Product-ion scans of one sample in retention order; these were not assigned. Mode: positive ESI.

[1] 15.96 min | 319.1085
149.060 2
263.047 100
319.109 52

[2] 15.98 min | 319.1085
197.198 5
217.132 4
263.049 100
264.174 7
273.163 3
301.198 15

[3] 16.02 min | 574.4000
292.363 53
347.312 24
448.425 27
489.041 24
490.121 26
503.247 20
513.021 33
514.241 27
529.365 100
530.495 25
531.219 31
556.520 35
557.441 51
565.435 48

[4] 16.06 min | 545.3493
95.990 3
104.107 9
113.922 3
160.873 3
184.073 100
185.076 16
253.030 3
319.125 3
355.333 3
372.658 3
527.326 4
545.346 24

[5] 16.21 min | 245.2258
109.006 9
119.005 20
121.107 25
123.022 34
133.010 40
134.936 41
147.081 51
149.089 46
161.093 99
163.127 54
175.101 100
189.125 78
203.181 35
217.190 24

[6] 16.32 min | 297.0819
151.140 3
169.147 3
181.122 5
205.240 4
219.123 40
225.185 5
234.280 3
237.275 3
261.240 8
262.191 8
269.323 4
279.223 100
280.259 36
281.066 76

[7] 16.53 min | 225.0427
95.038 5
113.067 8
123.143 5
137.103 6
141.064 9
149.069 5
151.018 12
165.073 9
179.122 7
189.159 6
190.192 5
207.114 71
209.020 100
210.963 21

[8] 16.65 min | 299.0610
246.218 12
263.220 4
264.219 41
281.250 100
282.206 54
283.025 6

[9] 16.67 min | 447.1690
141.088 30
222.977 12
258.957 20
271.217 19
279.157 16
289.042 30
307.233 13
335.110 69
340.197 15
391.134 100
429.238 34
430.180 11
431.118 32
438.366 20

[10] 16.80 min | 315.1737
116.984 100
120.967 3
193.051 14
195.072 5
297.183 10

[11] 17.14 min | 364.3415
259.285 12
263.188 11
279.131 6
280.303 14
295.281 12
304.237 7
305.229 12
307.307 8
308.373 11
309.189 7
319.302 25
333.237 7
346.273 41
347.276 100

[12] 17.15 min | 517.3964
128.953 6
211.919 4
226.848 4
234.873 3
319.271 3
363.274 11
388.282 8
431.336 100
435.222 3
461.333 7
487.399 10
517.397 94

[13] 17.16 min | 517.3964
291.364 6
364.414 24
405.247 7
430.449 7
431.422 100
457.495 7
458.435 6
459.456 14
461.480 24
475.398 6
487.516 50
499.568 27
500.505 18
508.873 7

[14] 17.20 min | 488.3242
210.085 28
376.242 15
400.882 10
403.059 12
408.411 16
425.112 10
429.228 45
432.312 100
443.387 14
445.218 12
446.226 13
452.463 9
470.360 48
471.233 29

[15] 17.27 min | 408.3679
323.013 3
355.429 3
363.393 5
373.415 3
386.109 2
390.365 16
391.382 100

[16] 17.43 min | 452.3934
366.977 2
368.082 4
392.292 4
407.366 3
417.425 3
434.331 9
435.360 100

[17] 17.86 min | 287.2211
106.003 10
149.094 17
177.076 29
187.071 10
189.096 13
203.117 35
217.103 10
227.198 21
228.099 13
231.137 27
251.249 10
259.266 20
269.171 100
270.114 15

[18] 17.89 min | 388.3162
99.003 6
99.091 5
128.954 13
141.875 6
206.972 7
207.188 6
269.247 100
350.144 8
364.286 9

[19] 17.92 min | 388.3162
188.053 5
205.112 5
220.256 6
269.240 100
270.128 9
283.318 7
304.269 7
328.256 9
329.299 8
332.343 5
343.332 37
370.382 32
371.259 88
373.124 6

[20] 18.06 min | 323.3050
139.119 6
151.127 7
247.241 11
261.285 7
263.302 8
265.326 7
268.228 36
277.307 8
278.236 83
281.816 6
287.211 15
305.313 100
306.254 32
307.355 40

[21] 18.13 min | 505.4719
120.054 5
128.954 13
171.176 6
206.977 10
231.813 6
255.074 7
364.292 100

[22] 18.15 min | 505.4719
163.148 5
207.105 5
222.205 4
228.266 4
243.226 9
261.247 11
278.197 100
363.322 10
364.322 91
445.360 6
447.323 4
487.333 36
488.324 23
489.176 6

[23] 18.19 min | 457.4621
130.045 6
228.232 64
229.236 100
230.239 41
274.806 6
299.009 5
447.832 7

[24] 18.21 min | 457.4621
228.194 56
229.189 100
230.179 53
439.388 2

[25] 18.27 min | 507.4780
279.209 13
281.048 15
366.314 14
393.468 47
394.418 22
409.343 18
419.488 13
421.269 47
422.223 29
431.409 58
447.380 35
449.485 24
489.405 100
490.395 70

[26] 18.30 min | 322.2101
109.120 7
152.102 10
208.166 8
237.044 7
252.203 8
259.190 7
263.199 34
269.240 12
286.283 10
287.337 9
290.251 9
295.305 7
304.261 100
305.247 84

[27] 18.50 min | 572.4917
294.905 13
344.164 13
345.214 9
346.223 7
364.304 7
460.367 100
461.443 29
500.506 10
501.351 12
512.512 16
554.437 11
555.398 14
557.460 91
558.562 52

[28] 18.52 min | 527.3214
134.956 5
191.046 42
300.222 3
342.275 7
386.350 2
398.106 42
413.442 3
452.540 2
454.147 39
467.399 6
469.394 2
484.284 3
509.367 59
510.302 100

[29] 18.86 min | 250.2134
123.087 18
125.065 5
135.048 5
137.183 6
139.121 5
149.135 6
163.210 5
167.154 10
177.067 6
191.130 17
193.237 11
195.209 4
215.262 13
233.192 100

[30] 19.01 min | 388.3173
163.054 13
178.036 7
184.046 7
265.200 12
269.232 33
293.177 9
328.200 13
329.223 7
332.201 6
343.252 16
352.404 9
370.403 45
371.246 100
379.264 14

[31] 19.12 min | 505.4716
95.085 7
125.000 15
163.016 22
163.075 10
181.027 13
220.885 11
252.734 8
272.997 7
364.294 19
416.983 7
446.274 100
452.210 8
465.232 7
482.407 8

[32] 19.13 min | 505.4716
261.328 9
278.316 26
335.361 6
364.431 38
405.405 17
423.281 8
445.408 18
446.449 56
459.434 8
470.561 7
474.386 8
487.409 100
488.442 51
496.888 13

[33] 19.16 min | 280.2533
163.067 2
165.168 3
170.108 2
179.105 3
184.111 2
224.147 2
243.204 2
245.179 41
262.254 7
263.191 100

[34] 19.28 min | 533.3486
191.114 21
392.401 19
403.355 16
432.336 32
475.182 36
476.373 24
477.492 22
479.447 14
487.421 37
488.332 100
497.541 16
515.512 92
516.331 32
524.918 51

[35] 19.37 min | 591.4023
363.223 14
367.260 8
445.488 10
463.373 6
471.341 6
505.331 21
528.517 8
531.441 16
533.332 100
544.438 7
555.573 7
558.590 13
573.477 20
574.505 49

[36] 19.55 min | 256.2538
151.094 2
157.130 2
165.112 3
219.249 6
220.235 5
221.232 53
238.283 11
239.229 100
239.856 4

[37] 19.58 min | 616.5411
140.004 5
460.422 3
461.433 8
462.438 5
475.428 6
476.443 25
477.424 15
501.780 3
502.498 28
503.448 100
504.433 56
600.527 3
601.564 3
616.539 72

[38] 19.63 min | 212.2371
111.092 3
114.076 3
128.080 5
156.154 3
177.118 38
194.161 3
195.144 100

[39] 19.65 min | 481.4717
228.172 32
254.184 67
339.321 16
340.273 100
341.200 2
421.356 3
463.414 16
464.345 5

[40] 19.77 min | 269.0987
110.980 6
123.105 7
137.144 6
149.102 8
155.189 7
163.164 6
165.184 6
167.123 8
171.090 5
223.242 7
233.194 52
234.275 6
251.210 100
252.196 41

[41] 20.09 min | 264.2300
136.046 4
149.119 3
152.060 4
164.051 3
166.198 5
172.158 6
176.034 4
180.148 8
194.153 10
208.227 9
242.808 3
246.216 18
247.177 12
264.226 100

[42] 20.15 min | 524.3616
183.992 14
185.028 6
185.993 6
463.207 20
504.466 4
506.375 100
507.450 4

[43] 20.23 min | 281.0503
109.099 3
121.090 3
142.071 3
151.052 3
152.083 3
161.054 3
165.085 4
179.134 3
184.202 4
205.133 3
245.188 18
246.198 37
263.173 68
264.196 100

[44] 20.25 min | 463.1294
151.137 5
333.258 5
337.276 6
365.308 5
375.350 6
389.377 5
403.404 6
405.388 9
420.351 6
427.444 10
431.399 5
444.332 14
445.408 100
446.301 40

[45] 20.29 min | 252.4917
109.118 3
111.073 3
136.990 5
151.092 6
175.177 5
183.185 5
193.012 10
195.125 4
196.117 3
211.019 6
217.132 34
234.227 8
235.165 100
236.259 10

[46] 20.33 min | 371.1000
116.968 12
149.044 6
195.036 61
266.999 59
268.950 4
268.978 5
281.051 10
285.009 100
286.212 11
287.164 7
299.061 5
315.158 27
339.039 5
355.070 81

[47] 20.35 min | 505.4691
103.063 26
128.953 49
170.214 25
184.073 100
198.974 51
204.160 26
228.248 26
238.868 29
268.919 25
308.924 26
445.269 34
446.274 74
462.255 52
471.422 31

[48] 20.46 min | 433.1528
171.153 5
215.126 9
223.019 6
245.026 6
271.212 8
279.088 22
321.042 24
335.220 63
377.131 100
378.053 3
398.412 4
415.478 3
416.421 15

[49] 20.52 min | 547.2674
164.911 11
221.085 10
306.220 22
443.377 20
454.126 12
459.405 30
462.303 14
487.445 12
489.415 11
490.191 11
491.278 74
529.315 100
530.442 47
534.561 11

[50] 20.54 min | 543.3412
269.275 8
458.143 23
480.745 10
482.249 20
483.319 31
485.253 100
487.355 20
497.424 8
499.492 11
508.444 9
525.399 79
526.477 32
527.442 9
534.350 20

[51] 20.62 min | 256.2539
150.060 2
165.095 2
200.211 3
219.183 7
220.177 3
221.192 53
238.263 8
239.204 100

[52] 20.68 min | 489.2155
117.010 4
147.021 13
165.031 3
321.029 62
347.070 2
377.091 100
433.154 42
489.216 76

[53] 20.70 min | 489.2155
377.112 59
433.164 100
471.446 4

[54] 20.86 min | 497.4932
104.107 40
105.110 14
184.073 100
185.077 26
195.097 5
242.252 6
243.249 8
244.947 8
351.287 7
364.022 6
409.330 10
441.176 6
479.330 6
481.041 10

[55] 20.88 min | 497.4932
104.042 9
184.121 22
243.247 50
244.225 21
254.315 41
255.294 100
256.248 46
407.473 17
409.459 12
437.444 13
479.421 81
480.525 36
488.399 58
489.111 52

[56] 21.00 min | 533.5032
245.240 6
254.185 39
263.117 10
280.196 100
433.133 16
488.433 3
515.454 5

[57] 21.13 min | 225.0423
165.185 3
179.120 3
189.169 7
190.074 42
207.083 28
208.092 100
208.923 20
211.026 3

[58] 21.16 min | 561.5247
245.155 4
246.199 7
247.230 2
263.191 9
264.184 14
265.176 7
280.224 50
281.219 100
282.211 53

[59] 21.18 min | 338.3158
144.937 53
172.007 93
186.023 100
196.249 60
216.983 56
226.053 67
265.895 57
336.159 58

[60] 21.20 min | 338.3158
135.178 10
198.131 14
226.221 21
240.147 30
242.178 10
263.178 11
268.292 25
281.340 16
282.233 26
296.269 27
302.290 20
303.345 23
321.398 100
336.256 18

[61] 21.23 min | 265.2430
109.010 10
110.033 6
123.040 7
124.002 7
136.025 6
150.047 10
151.063 8
163.061 6
165.109 9
166.065 7
177.099 6
245.171 10
246.209 32
247.194 100

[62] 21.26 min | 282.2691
245.214 3
246.224 3
247.232 40
264.295 7
265.235 100
265.843 4
282.269 11

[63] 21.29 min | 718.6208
122.922 6
184.073 100
206.030 6
223.795 6
228.179 7
299.236 59
299.738 39
302.246 12
307.992 6
447.887 6
484.560 5
647.500 8
651.424 8
657.908 7

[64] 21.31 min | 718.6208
184.049 5
428.457 3
439.312 17
577.681 9
578.849 100
579.593 10
600.199 2
656.797 4
659.466 3
660.573 2
674.630 3
687.442 2
700.669 7
701.632 9

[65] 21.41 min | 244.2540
95.064 17
121.033 22
123.139 22
133.040 34
135.085 26
147.083 62
149.034 43
161.081 88
163.070 66
175.096 100
177.110 14
189.123 64
203.161 31
217.205 29

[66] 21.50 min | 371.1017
91.057 2
116.968 5
149.044 5
195.036 16
266.999 57
268.978 4
281.051 11
285.009 100
299.061 7
339.038 3
355.070 52

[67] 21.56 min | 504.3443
104.058 5
441.477 4
444.462 3
445.283 100
446.263 4
459.474 3
477.219 6
486.241 5
487.291 10

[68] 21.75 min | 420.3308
171.085 37
266.269 44
267.223 3
403.291 100

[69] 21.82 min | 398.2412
91.083 1
93.921 1
171.930 1
175.145 1
206.048 1
259.168 1
304.818 1
380.332 1
381.242 1
398.241 100

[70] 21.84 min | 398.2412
299.272 20
300.309 7
309.379 10
324.226 7
336.296 8
338.204 49
340.107 8
345.393 8
352.316 11
353.289 8
363.336 7
380.396 100
381.355 29
383.341 7

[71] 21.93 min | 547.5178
245.258 6
263.170 9
268.274 33
280.261 100
443.286 7
461.459 7
529.529 6
530.438 11

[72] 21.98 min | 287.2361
109.060 8
134.992 17
149.023 9
165.043 7
175.102 8
177.125 11
189.089 15
203.147 36
227.159 6
231.153 10
259.164 15
269.216 100
270.241 9
287.240 67

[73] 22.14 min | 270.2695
200.165 2
233.219 5
234.252 5
235.214 48
252.238 8
253.233 100

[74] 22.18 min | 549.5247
263.305 8
264.252 8
265.284 5
268.323 18
269.292 38
270.248 20
280.313 54
281.276 100
282.234 62
444.343 5
464.330 4
486.368 5
531.474 18
532.460 6

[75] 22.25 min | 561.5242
246.245 6
263.158 9
264.217 12
265.257 5
280.242 58
281.235 100
282.254 49
294.364 7
390.434 4
443.314 5
461.379 5
526.458 8
543.564 27
544.615 23

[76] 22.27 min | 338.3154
125.094 10
226.093 15
240.133 28
265.257 10
268.177 13
275.189 18
280.049 10
282.334 8
285.183 10
296.321 13
303.370 35
310.383 9
320.232 98
321.297 100

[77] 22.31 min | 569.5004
290.163 17
302.159 22
430.964 40
465.245 100
483.469 79
484.316 40
499.505 20
509.400 29
511.362 34
513.253 21
551.441 82
552.397 82
553.459 30
561.245 57

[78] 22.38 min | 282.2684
245.243 3
246.221 10
247.224 39
264.248 25
265.235 100

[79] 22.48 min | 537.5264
252.227 3
268.223 49
269.226 100
270.229 58
477.373 3
504.214 2
519.415 11
520.229 10
521.224 4

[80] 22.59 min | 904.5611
268.263 2
337.023 2
393.086 7
525.180 22
581.242 100
637.305 29

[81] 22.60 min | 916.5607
147.116 3
295.109 2
337.023 20
393.086 27
469.115 10
525.179 56
581.242 100
637.306 8

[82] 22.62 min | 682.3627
393.086 6
525.179 21
526.183 4
581.242 100
582.245 23
637.305 35
638.308 10

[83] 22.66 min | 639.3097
337.023 5
338.027 5
339.028 4
393.086 7
394.089 12
395.091 11
470.121 3
471.124 4
525.181 3
526.184 18
527.186 38
582.246 21
583.248 100
639.311 10

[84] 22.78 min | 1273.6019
247.740 5
276.937 5
282.864 5
382.273 5
393.085 7
444.680 5
514.875 5
525.176 29
581.242 100
637.307 23
668.105 5
729.293 5
901.462 5
1101.154 5

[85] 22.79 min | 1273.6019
469.110 2
525.210 14
581.298 41
637.325 100
637.994 3

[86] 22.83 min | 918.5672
337.023 23
338.027 12
393.086 31
394.090 29
395.092 10
469.116 8
470.119 9
525.178 30
526.184 56
527.186 36
581.243 48
582.245 100
583.248 89
639.313 7

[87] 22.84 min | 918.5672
280.252 5
281.301 5
582.327 3
637.463 32
638.437 100
639.405 99

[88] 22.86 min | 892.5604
256.263 13
393.086 6
525.180 21
581.242 100
637.305 31

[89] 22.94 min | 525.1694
141.070 11
159.081 5
169.077 4
175.016 3
227.048 10
239.047 45
240.051 4
283.110 7
295.110 5
337.024 23
393.087 7
413.056 19
469.118 100
470.122 20

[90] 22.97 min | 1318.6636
356.237 9
622.609 23
659.460 20
682.579 9
936.280 13
983.843 16
999.773 25
1078.161 21
1080.772 14
1256.737 23
1260.054 11
1298.684 19
1300.909 100
1301.955 45

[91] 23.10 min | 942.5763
147.116 3
239.047 3
337.024 17
393.086 27
469.117 9
525.179 53
581.242 100
637.304 10

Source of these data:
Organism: Homo sapiens
Instrument: LTQ Orbitrap Velos
Sample: treatment: mock infection; material: Calu-3 2B4 cells; method: lipidomics, positive mode; time: 18 hours
Title: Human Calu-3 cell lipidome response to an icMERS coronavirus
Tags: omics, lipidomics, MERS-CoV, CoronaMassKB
